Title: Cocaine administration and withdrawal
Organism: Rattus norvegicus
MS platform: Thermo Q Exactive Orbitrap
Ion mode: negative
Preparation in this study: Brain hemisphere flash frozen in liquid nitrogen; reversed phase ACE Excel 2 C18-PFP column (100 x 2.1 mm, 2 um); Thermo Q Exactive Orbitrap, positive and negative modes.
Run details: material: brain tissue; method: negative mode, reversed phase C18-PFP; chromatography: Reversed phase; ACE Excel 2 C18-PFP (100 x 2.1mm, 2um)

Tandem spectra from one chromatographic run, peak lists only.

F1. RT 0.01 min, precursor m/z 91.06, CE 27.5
59.03 50
70.99 63
88.98 39
90.94 999

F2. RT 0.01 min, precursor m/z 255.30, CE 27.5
119.10 37
149.12 72
170.93 42
192.13 82
193.54 50
210.81 199
211.95 73
236.60 999
237.32 340
237.97 108
239.98 46
246.74 100
255.09 747

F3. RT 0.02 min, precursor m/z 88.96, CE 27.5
88.91 999

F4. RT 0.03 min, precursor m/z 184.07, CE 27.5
57.08 61
69.04 275
82.92 53
89.08 932
100.93 280
114.84 85
125.37 71
138.94 999
139.63 50
140.25 63
141.05 488
154.00 146
155.51 81
164.14 88
164.95 739
166.00 414
166.91 582
183.91 75

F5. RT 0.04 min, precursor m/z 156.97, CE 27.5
85.08 6
95.07 9
96.89 6
97.97 7
98.89 9
111.07 21
112.10 5
112.91 37
115.09 5
116.85 14
138.93 115
157.02 999

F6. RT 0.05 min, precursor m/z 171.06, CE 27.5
59.03 5
75.04 6
83.01 10
83.88 5
86.06 7
86.94 6
96.99 7
108.94 8
112.94 10
125.20 67
126.08 56
126.97 202
138.68 26
142.01 12
152.12 31
153.00 87
153.97 10
171.11 999

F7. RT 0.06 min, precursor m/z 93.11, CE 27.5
92.89 999

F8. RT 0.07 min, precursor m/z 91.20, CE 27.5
59.00 48
70.97 88
89.03 37
91.06 999

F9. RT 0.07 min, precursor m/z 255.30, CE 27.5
210.59 140
211.72 61
224.87 54
232.81 31
233.42 25
236.87 999
238.05 141
245.68 143
246.78 68
255.16 190

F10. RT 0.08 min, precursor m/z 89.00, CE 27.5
88.92 999

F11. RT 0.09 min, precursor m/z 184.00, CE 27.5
59.05 119
69.14 159
89.02 494
91.93 74
101.06 158
109.21 69
123.05 70
125.08 73
127.30 56
138.98 999
140.17 539
141.07 101
151.04 59
152.59 57
155.27 137
165.01 784
166.29 235
167.06 275

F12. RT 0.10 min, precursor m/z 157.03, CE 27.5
91.05 12
95.05 15
98.07 7
98.78 14
101.13 8
112.04 8
113.00 94
116.99 12
128.23 14
129.08 8
138.22 26
139.08 72
157.06 999

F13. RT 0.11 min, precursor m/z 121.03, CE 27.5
77.00 31
92.99 22
121.01 999

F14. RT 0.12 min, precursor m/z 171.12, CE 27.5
76.98 16
97.03 13
101.06 9
114.75 15
122.69 22
125.37 72
126.10 44
127.01 322
128.24 11
129.01 10
130.09 31
139.00 11
143.01 34
152.18 54
153.08 181
154.07 32
171.05 999

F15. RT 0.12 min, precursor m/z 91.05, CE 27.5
58.99 58
70.84 58
89.07 34
90.89 999

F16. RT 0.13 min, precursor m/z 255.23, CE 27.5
82.90 25
151.05 26
153.94 35
193.04 23
197.20 57
210.27 29
211.20 196
225.28 35
226.72 116
228.21 76
231.80 40
235.08 38
236.83 999
237.78 81
245.31 104
255.12 430

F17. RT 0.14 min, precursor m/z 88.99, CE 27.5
88.09 56
88.90 999

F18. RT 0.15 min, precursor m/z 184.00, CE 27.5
63.96 111
89.04 573
94.74 78
97.16 152
101.09 62
124.36 68
125.18 114
138.96 999
140.00 382
141.02 216
154.03 140
155.11 146
155.91 104
157.18 124
165.01 658
166.11 72
167.08 66
169.27 80

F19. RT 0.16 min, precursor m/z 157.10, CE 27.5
69.01 8
95.13 7
97.07 13
98.85 27
100.98 20
108.09 5
111.28 21
112.30 34
113.02 31
117.03 10
126.94 5
129.16 10
137.95 9
138.95 27
140.22 16
148.03 9
157.07 999

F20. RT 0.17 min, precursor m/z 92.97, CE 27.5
92.90 999

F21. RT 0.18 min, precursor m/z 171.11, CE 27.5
73.08 7
97.08 18
98.16 12
99.02 34
112.89 9
125.12 57
126.01 16
126.97 312
127.90 42
142.20 30
152.17 18
153.00 171
154.21 42
157.01 7
171.08 999

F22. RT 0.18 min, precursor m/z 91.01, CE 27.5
58.91 29
70.97 67
88.96 27
90.89 999

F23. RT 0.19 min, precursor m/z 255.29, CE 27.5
137.07 28
160.36 26
193.15 29
196.82 86
210.94 246
233.59 53
236.77 999
237.91 140
240.44 42
241.17 27
244.99 50
246.89 72
255.09 469

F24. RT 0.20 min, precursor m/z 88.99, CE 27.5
88.04 64
88.86 999

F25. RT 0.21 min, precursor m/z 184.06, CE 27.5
68.78 167
88.91 697
97.07 222
100.80 145
112.84 92
137.00 138
139.00 999
139.98 202
141.03 723
142.05 165
147.12 114
153.03 159
153.95 51
155.02 51
157.02 61
165.05 601
167.20 101
184.41 295

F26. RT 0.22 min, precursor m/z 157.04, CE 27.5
92.12 5
98.93 17
99.95 5
110.95 10
112.33 29
113.01 76
115.10 14
127.12 7
138.00 15
138.98 90
157.00 999

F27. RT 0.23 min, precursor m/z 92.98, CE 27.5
92.95 999

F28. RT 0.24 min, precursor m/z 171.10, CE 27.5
82.91 36
93.13 19
96.04 22
111.12 29
112.97 13
125.11 66
126.06 53
126.98 542
127.93 15
143.21 36
145.23 13
151.98 42
153.01 152
153.71 19
171.06 999

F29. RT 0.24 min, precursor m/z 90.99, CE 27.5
58.94 31
61.00 6
71.00 44
88.81 18
90.97 999

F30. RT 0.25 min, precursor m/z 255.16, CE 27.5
113.21 21
134.00 21
190.23 62
193.13 33
206.72 44
210.46 37
211.19 79
227.02 33
228.10 60
236.16 113
236.97 999
237.98 58
241.98 22
245.91 71
246.87 82
254.97 445

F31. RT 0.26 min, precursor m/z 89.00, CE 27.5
88.92 999

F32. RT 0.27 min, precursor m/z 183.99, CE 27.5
57.17 53
68.98 100
87.00 50
89.10 843
92.10 140
97.05 71
100.80 250
110.10 62
111.07 93
123.87 73
137.05 108
139.07 999
140.07 192
141.02 149
154.89 88
165.02 752
166.15 56
167.99 193

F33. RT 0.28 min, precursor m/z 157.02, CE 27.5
96.05 15
96.97 10
99.11 6
100.92 10
111.02 36
112.90 108
116.94 28
129.32 23
137.94 12
139.04 50
157.16 999

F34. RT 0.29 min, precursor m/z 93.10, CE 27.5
91.10 6
92.98 999

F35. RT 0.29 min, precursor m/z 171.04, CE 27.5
59.19 20
96.77 14
98.13 7
99.08 7
106.14 9
109.04 9
124.85 60
126.10 40
126.99 285
127.98 18
130.11 12
143.02 16
152.05 40
152.98 172
153.89 6
171.11 999

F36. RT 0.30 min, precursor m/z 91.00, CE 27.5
58.94 26
70.94 77
88.91 49
91.07 999

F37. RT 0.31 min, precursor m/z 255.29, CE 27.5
159.16 47
180.16 111
197.30 23
210.25 26
211.02 30
236.81 999
237.85 191
245.99 31
255.04 434

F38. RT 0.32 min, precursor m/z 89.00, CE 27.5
88.05 37
88.92 999

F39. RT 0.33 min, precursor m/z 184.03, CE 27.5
57.02 89
64.06 108
80.91 26
89.05 499
92.85 63
97.08 162
100.98 62
102.01 32
108.93 43
113.10 39
116.90 32
123.05 142
139.04 999
141.21 124
151.11 39
153.19 140
155.11 81
165.05 393

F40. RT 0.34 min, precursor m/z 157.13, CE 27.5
58.98 6
111.84 14
113.04 61
116.05 7
116.95 12
126.95 13
138.03 13
138.94 57
156.98 999

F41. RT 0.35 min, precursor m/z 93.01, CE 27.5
92.97 999

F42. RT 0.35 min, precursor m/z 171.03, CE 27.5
73.19 12
74.91 5
97.86 14
98.87 12
108.96 9
111.07 6
113.03 15
114.92 15
124.96 93
126.18 27
127.02 230
128.18 31
142.99 18
152.00 49
153.04 200
154.07 20
171.11 999

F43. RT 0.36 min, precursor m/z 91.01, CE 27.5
58.91 47
70.96 85
88.96 50
90.89 999

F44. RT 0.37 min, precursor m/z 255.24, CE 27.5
125.24 33
209.07 29
210.88 355
235.97 152
236.92 999
237.87 177
247.03 38
255.31 451

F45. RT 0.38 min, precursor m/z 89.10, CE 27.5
88.31 102
89.02 999

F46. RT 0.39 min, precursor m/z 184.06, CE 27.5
57.00 64
88.95 539
96.92 120
100.89 104
109.29 64
122.47 33
125.04 111
135.18 24
137.04 24
139.03 999
140.08 172
141.18 84
142.17 53
165.03 493
166.27 27
167.18 97
168.24 50
175.91 45

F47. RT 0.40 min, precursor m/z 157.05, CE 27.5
57.02 5
96.96 7
100.98 15
111.22 27
113.08 53
117.05 10
124.89 8
126.88 7
129.10 14
137.87 7
138.97 71
157.04 999

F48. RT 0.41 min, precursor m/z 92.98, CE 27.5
92.91 999

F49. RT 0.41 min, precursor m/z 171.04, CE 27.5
81.07 19
97.00 14
100.89 16
108.87 7
111.17 22
124.91 43
125.95 25
127.10 241
128.10 36
141.51 12
142.21 18
143.03 9
151.74 17
153.10 124
154.12 42
171.07 999

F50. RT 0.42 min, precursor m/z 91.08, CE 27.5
58.88 56
70.88 82
74.07 8
89.04 42
90.98 999

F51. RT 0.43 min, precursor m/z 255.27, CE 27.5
126.98 32
183.07 20
191.90 37
195.80 30
210.52 154
215.84 22
235.85 105
236.93 999
237.61 39
238.33 27
240.82 32
245.73 65
246.44 103
247.07 90
255.29 442

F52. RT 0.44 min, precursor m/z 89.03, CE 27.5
70.95 10
89.05 999

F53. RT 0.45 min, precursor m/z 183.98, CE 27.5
57.10 102
59.11 80
69.04 70
85.22 211
88.93 829
101.06 258
109.15 145
111.84 57
113.04 171
125.10 125
136.92 100
139.05 540
153.23 68
155.07 224
156.10 54
165.02 999
165.87 141
167.07 76

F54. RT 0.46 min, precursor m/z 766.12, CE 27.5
668.73 411
706.38 78
716.42 238
717.82 544
720.70 201
724.75 999
731.90 248
734.45 115
746.71 134
748.07 274
749.46 123

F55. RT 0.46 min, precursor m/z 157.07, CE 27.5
96.90 8
99.10 7
110.86 17
111.96 15
113.02 87
114.12 10
127.10 10
128.10 8
129.15 6
137.94 8
139.03 29
157.02 999

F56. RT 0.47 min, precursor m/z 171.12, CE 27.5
97.21 12
101.06 12
111.93 16
113.09 37
114.97 18
125.14 55
127.02 196
127.98 58
137.98 9
138.85 10
142.99 10
144.00 19
152.13 24
153.02 133
154.06 48
155.17 14
171.05 999

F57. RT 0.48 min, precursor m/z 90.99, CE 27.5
59.03 53
61.02 5
70.91 43
88.79 40
90.94 999

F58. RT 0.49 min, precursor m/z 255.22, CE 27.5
120.96 24
131.06 33
199.02 32
210.45 23
211.13 146
227.14 29
231.99 61
235.80 315
236.95 999
238.08 44
238.85 62
245.55 67
255.18 289

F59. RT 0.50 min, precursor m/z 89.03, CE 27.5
87.93 48
88.95 999

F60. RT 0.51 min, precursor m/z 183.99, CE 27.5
57.00 113
58.05 50
68.94 100
84.97 81
88.93 572
96.88 65
101.35 71
102.24 125
124.07 75
124.97 160
136.94 73
139.01 999
140.04 82
140.90 130
151.17 91
165.09 627
165.90 328
167.16 187
